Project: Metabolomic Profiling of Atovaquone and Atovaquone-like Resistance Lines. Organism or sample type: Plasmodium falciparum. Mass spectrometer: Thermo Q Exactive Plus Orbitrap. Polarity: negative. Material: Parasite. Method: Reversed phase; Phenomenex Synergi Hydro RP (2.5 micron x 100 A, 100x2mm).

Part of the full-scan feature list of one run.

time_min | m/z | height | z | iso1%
17.39 | 453.443 | 4.9e4 | - | -
17.39 | 415.245 | 4.8e4 | - | -
17.40 | 457.401 | 7.0e4 | 1 | 25
17.40 | 286.130 | 5.6e4 | - | -
17.40 | 433.357 | 4.9e4 | - | -
17.44 | 355.260 | 2.3e5 | 1 | 19
17.44 | 299.198 | 1.2e5 | - | -
17.44 | 302.161 | 1.1e5 | 1 | 17
17.44 | 277.192 | 8.2e4 | 1 | 18
17.44 | 369.177 | 5.8e4 | - | -
17.44 | 270.208 | 4.7e4 | - | -
17.46 | 255.073 | 4.7e4 | - | -
17.47 | 261.134 | 9.7e4 | - | -
17.47 | 285.182 | 8.4e4 | - | -
17.47 | 355.297 | 8.1e4 | 1 | 21
17.47 | 529.422 | 7.9e4 | 1 | 34
17.47 | 280.168 | 7.5e4 | - | -
17.47 | 325.177 | 6.5e4 | - | -
17.48 | 406.279 | 3.0e5 | 1 | 18
17.48 | 382.258 | 2.6e5 | 1 | 19
17.48 | 510.427 | 2.0e5 | 1 | 30
17.48 | 543.401 | 2.0e5 | 1 | 36
17.48 | 405.283 | 1.5e5 | - | -
17.48 | 510.328 | 1.5e5 | - | -
17.48 | 282.135 | 1.2e5 | 1 | 17
17.48 | 640.564 | 1.0e5 | 1 | 41
17.48 | 459.381 | 9.5e4 | 1 | 28
17.48 | 515.443 | 7.5e4 | - | -
17.48 | 304.213 | 6.5e4 | - | -
17.48 | 599.464 | 6.4e4 | - | -
17.48 | 460.364 | 5.8e4 | - | -
17.48 | 266.153 | 5.8e4 | - | -
17.48 | 601.516 | 5.6e4 | - | -
17.48 | 336.143 | 5.5e4 | - | -
17.48 | 361.263 | 5.2e4 | - | -
17.48 | 531.438 | 5.1e4 | - | -
17.48 | 396.243 | 4.8e4 | - | -
17.49 | 362.272 | 6.3e4 | - | -
17.49 | 327.192 | 6.2e4 | - | -
17.49 | 336.231 | 5.5e4 | - | -
17.51 | 526.422 | 1.7e5 | 1 | 28
17.51 | 273.190 | 7.2e4 | - | -
17.52 | 402.250 | 1.2e5 | - | -
17.52 | 503.273 | 8.3e4 | - | -
17.52 | 391.154 | 6.7e4 | - | -
17.52 | 466.329 | 6.4e4 | - | -
17.53 | 471.344 | 3.1e5 | 1 | 27
17.53 | 439.282 | 2.1e5 | 1 | 29
17.53 | 259.118 | 1.4e5 | - | -
17.53 | 526.358 | 1.4e5 | - | -
17.53 | 467.312 | 1.3e5 | 1 | 31
17.53 | 454.327 | 9.2e4 | 1 | 39
17.53 | 485.323 | 8.6e4 | - | -
17.53 | 289.162 | 7.2e4 | - | -
17.53 | 452.313 | 5.9e4 | - | -
17.53 | 497.396 | 5.4e4 | - | -
17.53 | 456.297 | 5.2e4 | - | -
17.53 | 428.266 | 4.9e4 | - | -
17.54 | 450.298 | 2.3e5 | 1 | 31
17.54 | 256.119 | 1.2e5 | - | -
17.54 | 372.239 | 1.1e5 | - | -
17.54 | 483.343 | 9.1e4 | - | -
17.54 | 316.176 | 8.5e4 | - | -
17.54 | 482.323 | 7.2e4 | - | -
17.54 | 451.282 | 6.4e4 | - | -
17.54 | 582.449 | 6.2e4 | 1 | 34
17.54 | 453.197 | 6.0e4 | - | -
17.54 | 400.254 | 4.6e4 | - | -
17.55 | 400.234 | 1.2e5 | 1 | 21
17.55 | 509.323 | 1.2e5 | - | -
17.55 | 484.339 | 1.2e5 | 1 | 31
17.55 | 522.391 | 8.5e4 | 1 | 37
17.55 | 461.263 | 6.4e4 | - | -
17.55 | 486.318 | 5.4e4 | - | -
17.56 | 413.264 | 2.2e5 | - | -
17.56 | 311.122 | 2.1e5 | - | -
17.56 | 523.339 | 1.7e5 | 1 | 26
17.56 | 522.355 | 1.5e5 | 1 | 42
17.56 | 494.323 | 1.4e5 | - | -
17.56 | 552.438 | 1.2e5 | - | -
17.56 | 540.365 | 1.2e5 | 1 | 28
17.56 | 541.349 | 9.7e4 | 1 | 29
17.56 | 467.276 | 8.8e4 | - | -
17.56 | 366.140 | 8.2e4 | - | -
17.56 | 584.464 | 7.5e4 | - | -
17.56 | 346.103 | 7.3e4 | - | -
17.56 | 513.318 | 6.9e4 | - | -
17.56 | 346.094 | 5.6e4 | - | -
17.56 | 527.390 | 5.2e4 | - | -
17.57 | 469.328 | 2.4e5 | 1 | 24
17.57 | 557.282 | 2.2e5 | 1 | 30
17.57 | 434.303 | 1.7e5 | 1 | 30
17.57 | 399.250 | 1.7e5 | - | -
17.57 | 524.370 | 1.4e5 | 1 | 28
17.57 | 973.547 | 1.3e5 | 1 | 57
17.57 | 511.339 | 1.3e5 | 1 | 23
17.57 | 483.307 | 1.1e5 | 1 | 36
17.57 | 533.237 | 1.1e5 | - | -
17.57 | 512.407 | 7.7e4 | 1 | 36
17.57 | 473.323 | 7.5e4 | - | -
17.57 | 410.255 | 6.8e4 | - | -
17.57 | 551.265 | 6.8e4 | 1 | 34
17.57 | 457.292 | 6.7e4 | - | -
17.57 | 514.169 | 6.5e4 | - | -
17.57 | 395.219 | 6.3e4 | - | -
17.57 | 512.334 | 6.1e4 | - | -
17.57 | 295.136 | 5.7e4 | - | -
17.57 | 493.328 | 5.5e4 | - | -
17.57 | 435.287 | 5.4e4 | - | -
17.57 | 542.381 | 5.3e4 | - | -
17.57 | 702.418 | 5.3e4 | - | -
17.57 | 410.141 | 4.9e4 | - | -
17.57 | 967.531 | 4.8e4 | - | -
17.57 | 491.253 | 4.8e4 | - | -
17.58 | 287.166 | 1.3e5 | - | -
17.58 | 425.266 | 7.3e4 | - | -
17.58 | 636.496 | 4.9e4 | 1 | 55
17.59 | 437.302 | 1.2e5 | - | -
17.59 | 489.333 | 9.1e4 | 1 | 31
17.59 | 628.283 | 8.1e4 | - | -
17.59 | 356.281 | 7.2e4 | - | -
17.59 | 510.354 | 5.1e4 | - | -
17.59 | 499.339 | 5.0e4 | - | -
17.60 | 471.307 | 2.4e5 | 1 | 26
17.60 | 408.237 | 1.9e5 | 1 | 23
17.60 | 324.122 | 1.4e5 | - | -
17.60 | 384.134 | 1.2e5 | - | -
17.60 | 454.327 | 1.1e5 | - | -
17.60 | 330.177 | 8.9e4 | - | -
17.60 | 389.230 | 8.0e4 | - | -
17.60 | 413.270 | 7.6e4 | - | -
17.60 | 352.174 | 7.0e4 | - | -
17.60 | 500.287 | 5.1e4 | - | -
17.60 | 296.259 | 4.9e4 | - | -
17.60 | 564.438 | 4.8e4 | - | -
17.60 | 526.386 | 1.8e5 | - | -
17.60 | 441.298 | 1.1e5 | 1 | 24
17.60 | 594.449 | 1.0e5 | 1 | 35
17.60 | 323.136 | 9.3e4 | - | -
17.60 | 539.334 | 8.1e4 | - | -
17.60 | 427.281 | 7.4e4 | - | -
17.60 | 378.142 | 7.3e4 | - | -
17.60 | 513.354 | 5.9e4 | - | -
17.60 | 479.313 | 4.8e4 | - | -
17.60 | 527.334 | 4.7e4 | - | -
17.60 | 526.349 | 4.6e4 | - | -
17.61 | 495.308 | 1.3e5 | - | -
17.61 | 580.433 | 1.1e5 | 1 | 35
17.61 | 495.344 | 7.6e4 | 1 | 28
17.61 | 401.266 | 6.5e4 | - | -
17.61 | 602.415 | 5.3e4 | - | -
17.61 | 338.158 | 5.2e4 | - | -
17.61 | 450.236 | 4.7e4 | - | -
17.62 | 336.180 | 1.3e5 | - | -
17.62 | 480.308 | 1.2e5 | 1 | 35
17.62 | 470.323 | 1.2e5 | - | -
17.62 | 502.290 | 4.7e4 | - | -
17.63 | 497.323 | 3.0e5 | 1 | 25
17.63 | 481.328 | 2.9e5 | 1 | 27
17.63 | 466.300 | 9.3e4 | - | -
17.63 | 480.226 | 9.0e4 | - | -
17.64 | 275.075 | 2.3e5 | 1 | 17
17.64 | 298.166 | 1.9e5 | 1 | 15
17.64 | 341.216 | 1.2e5 | - | -
17.64 | 308.128 | 1.1e5 | - | -
17.64 | 442.281 | 1.1e5 | 1 | 24
17.64 | 464.263 | 9.1e4 | - | -
17.64 | 508.339 | 7.9e4 | - | -
17.64 | 555.449 | 6.2e4 | - | -
17.64 | 376.136 | 5.6e4 | - | -
17.65 | 443.313 | 1.4e5 | 1 | 23
17.65 | 290.153 | 7.3e4 | - | -
17.65 | 468.308 | 6.7e4 | - | -
17.65 | 306.148 | 6.7e4 | - | -
17.65 | 472.154 | 5.0e4 | - | -
17.68 | 301.213 | 3.1e5 | 1 | 19
17.68 | 272.150 | 1.7e5 | 1 | 17
17.68 | 388.318 | 1.0e5 | - | -
17.68 | 251.051 | 4.8e4 | - | -
17.69 | 481.292 | 3.0e5 | 1 | 27
17.69 | 284.223 | 1.8e5 | 1 | 19
17.69 | 277.169 | 1.3e5 | - | -
17.69 | 284.150 | 9.1e4 | - | -
17.69 | 305.023 | 7.6e4 | - | -
17.69 | 565.163 | 5.7e4 | - | -
17.69 | 498.344 | 5.0e4 | - | -
17.69 | 360.259 | 4.7e4 | - | -
17.70 | 373.987 | 4.6e4 | - | -
17.72 | 294.982 | 1.2e5 | - | -
17.72 | 384.239 | 5.0e4 | - | -
17.73 | 370.260 | 1.2e5 | 1 | 22
17.73 | 290.117 | 8.7e4 | - | -
17.74 | 442.318 | 2.3e5 | 1 | 24
17.74 | 359.255 | 2.2e5 | - | -
17.74 | 292.177 | 1.4e5 | - | -
17.74 | 510.391 | 1.4e5 | 1 | 28
17.74 | 410.291 | 1.1e5 | 1 | 25
17.74 | 449.302 | 6.9e4 | - | -
17.74 | 271.130 | 6.2e4 | - | -
17.74 | 280.236 | 6.0e4 | - | -
17.74 | 300.145 | 5.1e4 | - | -
17.74 | 428.302 | 5.0e4 | - | -
17.75 | 259.119 | 1.2e5 | - | -
17.75 | 429.333 | 5.4e4 | - | -
17.76 | 252.088 | 1.0e5 | - | -
17.77 | 351.265 | 7.0e4 | - | -
17.77 | 337.151 | 7.0e4 | - | -
17.77 | 297.255 | 4.7e4 | - | -
17.78 | 555.402 | 5.2e4 | - | -
17.79 | 405.283 | 2.6e5 | 1 | 13
17.79 | 319.216 | 1.4e5 | - | -
17.79 | 329.245 | 1.1e5 | - | -
17.79 | 396.243 | 7.0e4 | - | -
17.79 | 283.239 | 6.5e4 | - | -
17.79 | 307.163 | 6.2e4 | - | -
17.79 | 411.323 | 5.3e4 | - | -
17.79 | 443.349 | 5.3e4 | - | -
17.80 | 453.370 | 1.0e5 | 1 | 29
17.80 | 336.231 | 9.1e4 | - | -
17.80 | 601.516 | 8.7e4 | 1 | 43
17.80 | 271.155 | 7.2e4 | - | -
17.80 | 281.224 | 6.5e4 | - | -
17.80 | 364.268 | 5.9e4 | - | -
17.81 | 542.453 | 1.1e5 | 1 | 41
17.81 | 254.249 | 5.4e4 | - | -
17.82 | 527.406 | 2.8e5 | 1 | 27
17.82 | 362.272 | 1.3e5 | - | -
17.82 | 460.364 | 1.2e5 | 1 | 32
17.82 | 377.294 | 1.2e5 | - | -
17.82 | 549.388 | 9.9e4 | 1 | 37
17.82 | 523.411 | 8.2e4 | - | -
17.82 | 531.438 | 7.6e4 | - | -
17.82 | 328.286 | 6.3e4 | - | -
17.82 | 293.195 | 6.2e4 | - | -
17.82 | 465.202 | 6.1e4 | - | -
17.82 | 539.406 | 6.0e4 | - | -
17.82 | 310.166 | 5.5e4 | - | -
17.82 | 545.417 | 5.3e4 | - | -
17.83 | 459.380 | 1.1e5 | - | -
17.83 | 515.443 | 1.1e5 | 1 | 32
17.83 | 584.501 | 1.1e5 | 1 | 37
17.83 | 640.564 | 8.0e4 | 1 | 36
17.83 | 510.427 | 7.9e4 | - | -
17.83 | 626.584 | 7.8e4 | - | -
17.83 | 526.459 | 7.0e4 | 1 | 35
17.83 | 598.480 | 6.5e4 | 1 | 35
17.83 | 599.464 | 5.9e4 | - | -
17.83 | 624.569 | 5.5e4 | - | -
17.84 | 529.422 | 1.9e5 | 1 | 27
17.84 | 585.521 | 1.3e5 | 1 | 32
17.84 | 607.503 | 1.2e5 | 1 | 44
17.84 | 568.506 | 1.0e5 | 1 | 29
17.84 | 444.370 | 7.5e4 | - | -
17.85 | 533.393 | 2.3e5 | 1 | 28
17.85 | 320.236 | 1.9e5 | 1 | 26
17.85 | 524.406 | 1.6e5 | 1 | 29
17.85 | 448.266 | 1.6e5 | - | -
17.85 | 342.218 | 1.2e5 | - | -
17.85 | 333.195 | 1.0e5 | - | -
17.85 | 581.454 | 8.0e4 | - | -
17.85 | 457.365 | 7.7e4 | - | -
17.85 | 291.171 | 7.2e4 | - | -
17.85 | 336.195 | 4.9e4 | - | -
17.85 | 597.449 | 4.8e4 | - | -
17.85 | 436.256 | 4.7e4 | - | -
17.85 | 269.151 | 4.6e4 | - | -
17.85 | 495.417 | 4.6e4 | - | -
17.86 | 389.288 | 2.8e5 | 1 | 14
17.86 | 326.234 | 1.9e5 | 1 | 24
17.86 | 376.307 | 1.5e5 | 1 | 20
17.86 | 352.247 | 1.2e5 | 1 | 20
17.86 | 499.448 | 1.2e5 | 1 | 41
17.86 | 314.270 | 8.6e4 | - | -
17.86 | 528.438 | 7.0e4 | - | -
17.86 | 466.351 | 6.3e4 | - | -
17.86 | 567.438 | 6.2e4 | - | -
17.86 | 499.412 | 6.2e4 | - | -
17.86 | 582.485 | 6.0e4 | - | -
17.86 | 394.294 | 5.7e4 | - | -
17.87 | 299.206 | 2.5e5 | - | -
17.87 | 508.412 | 1.6e5 | 1 | 29
17.87 | 344.281 | 7.9e4 | - | -
17.87 | 555.438 | 5.4e4 | - | -
17.88 | 370.223 | 7.5e4 | - | -
17.88 | 330.265 | 7.5e4 | - | -
17.88 | 400.307 | 5.2e4 | - | -
17.89 | 492.417 | 1.0e5 | 1 | 32
17.89 | 383.255 | 5.9e4 | - | -
17.90 | 317.208 | 1.1e5 | - | -
17.90 | 439.281 | 8.7e4 | - | -
17.90 | 373.271 | 5.5e4 | - | -
17.90 | 653.559 | 5.5e4 | - | -
17.90 | 553.458 | 4.7e4 | - | -
17.91 | 266.134 | 1.1e5 | - | -
17.91 | 423.188 | 6.6e4 | - | -
17.91 | 259.122 | 6.4e4 | - | -
17.91 | 297.131 | 6.3e4 | - | -
17.91 | 273.182 | 5.4e4 | - | -
17.91 | 399.286 | 5.1e4 | - | -
17.91 | 332.164 | 5.0e4 | - | -
17.91 | 415.354 | 4.8e4 | - | -
17.91 | 338.161 | 4.7e4 | - | -
17.92 | 425.204 | 9.6e4 | - | -
17.92 | 442.281 | 4.8e4 | - | -
17.92 | 406.296 | 4.6e4 | - | -
17.93 | 565.459 | 2.0e5 | 1 | 32
17.93 | 543.401 | 5.2e4 | - | -
17.93 | 541.386 | 4.6e4 | - | -
17.94 | 264.137 | 2.9e5 | 1 | 14
17.94 | 466.292 | 2.4e5 | 1 | 27
17.94 | 527.443 | 1.5e5 | 1 | 32
17.94 | 543.438 | 1.0e5 | 1 | 31
17.94 | 275.187 | 9.8e4 | - | -
17.94 | 458.313 | 9.2e4 | - | -
17.94 | 466.329 | 7.9e4 | - | -
17.94 | 368.244 | 6.2e4 | - | -
17.94 | 455.349 | 5.2e4 | - | -
17.95 | 316.168 | 2.4e5 | 1 | 17
17.95 | 278.153 | 1.7e5 | - | -
17.95 | 348.201 | 1.0e5 | - | -
17.95 | 458.276 | 7.8e4 | - | -
17.95 | 332.244 | 4.8e4 | - | -
17.96 | 348.164 | 2.6e5 | 1 | 14
17.96 | 471.308 | 1.9e5 | 1 | 27
17.96 | 485.360 | 1.9e5 | 1 | 27
17.96 | 471.344 | 1.8e5 | 1 | 26
17.96 | 324.179 | 1.7e5 | - | -
17.96 | 402.286 | 8.9e4 | - | -
17.96 | 523.375 | 8.1e4 | - | -
17.96 | 402.250 | 5.6e4 | - | -
17.96 | 347.204 | 5.3e4 | - | -
17.96 | 280.150 | 5.3e4 | - | -
17.96 | 255.067 | 5.0e4 | - | -
17.97 | 485.287 | 2.9e5 | 1 | 27
17.97 | 347.168 | 1.2e5 | - | -
17.97 | 279.208 | 1.1e5 | - | -
17.97 | 401.302 | 6.0e4 | - | -
17.97 | 454.211 | 5.8e4 | - | -
17.98 | 496.221 | 9.9e4 | - | -
18.00 | 541.349 | 1.1e5 | 1 | 33
18.01 | 261.171 | 1.1e5 | - | -
18.01 | 286.202 | 9.9e4 | - | -
18.01 | 399.359 | 5.8e4 | - | -
18.02 | 253.192 | 2.7e5 | 1 | 16
18.02 | 250.181 | 1.5e5 | 1 | 17
18.02 | 287.197 | 1.5e5 | - | -
18.03 | 252.137 | 1.6e5 | - | -
18.03 | 459.308 | 1.5e5 | 1 | 28
18.03 | 453.443 | 1.4e5 | 1 | 31
18.03 | 484.303 | 1.0e5 | - | -
18.03 | 253.145 | 8.8e4 | - | -
18.03 | 334.179 | 8.6e4 | - | -
18.03 | 459.344 | 6.9e4 | - | -
18.03 | 314.161 | 6.0e4 | - | -
18.03 | 276.137 | 5.4e4 | - | -
18.04 | 338.270 | 2.4e5 | 1 | 23
18.04 | 297.182 | 2.2e5 | 1 | 16
18.04 | 433.220 | 1.5e5 | - | -
18.04 | 435.235 | 1.5e5 | - | -
18.04 | 342.265 | 8.9e4 | - | -
18.04 | 299.234 | 6.8e4 | - | -
18.04 | 319.203 | 6.1e4 | - | -
18.04 | 310.166 | 4.9e4 | - | -
18.04 | 307.164 | 4.8e4 | - | -
18.04 | 424.256 | 4.7e4 | - | -
18.05 | 501.427 | 1.9e5 | 1 | 28
18.05 | 451.230 | 1.2e5 | - | -
18.05 | 266.140 | 9.6e4 | - | -
18.05 | 376.271 | 7.7e4 | - | -
18.05 | 525.427 | 6.3e4 | - | -
18.05 | 387.323 | 5.4e4 | - | -
18.05 | 327.265 | 5.1e4 | - | -
18.06 | 316.213 | 2.3e5 | 1 | 18
18.06 | 328.177 | 2.2e5 | 1 | 17
18.06 | 471.380 | 7.9e4 | - | -
18.06 | 281.176 | 6.6e4 | - | -
18.06 | 496.339 | 6.3e4 | - | -
18.06 | 422.204 | 5.1e4 | - | -
18.06 | 254.135 | 5.0e4 | - | -
18.06 | 355.162 | 4.7e4 | - | -
18.07 | 438.235 | 1.5e5 | - | -
18.07 | 256.228 | 1.2e5 | - | -
18.07 | 318.192 | 9.3e4 | - | -
18.07 | 435.188 | 4.9e4 | - | -
18.07 | 303.192 | 7.6e4 | - | -
18.08 | 533.393 | 2.7e5 | 1 | 29
18.08 | 434.303 | 1.9e5 | 1 | 24
18.08 | 526.358 | 1.1e5 | - | -
18.08 | 485.340 | 9.9e4 | 1 | 29
18.08 | 452.313 | 9.6e4 | - | -
18.08 | 638.512 | 9.2e4 | 1 | 48
18.08 | 408.237 | 9.1e4 | - | -
18.08 | 555.329 | 6.7e4 | - | -
18.08 | 490.290 | 6.6e4 | - | -
18.08 | 508.339 | 6.0e4 | - | -
18.08 | 477.295 | 4.7e4 | - | -
18.09 | 511.411 | 1.5e5 | 1 | 27
18.09 | 449.302 | 1.2e5 | - | -
18.09 | 537.354 | 6.5e4 | - | -
18.09 | 552.401 | 5.7e4 | - | -
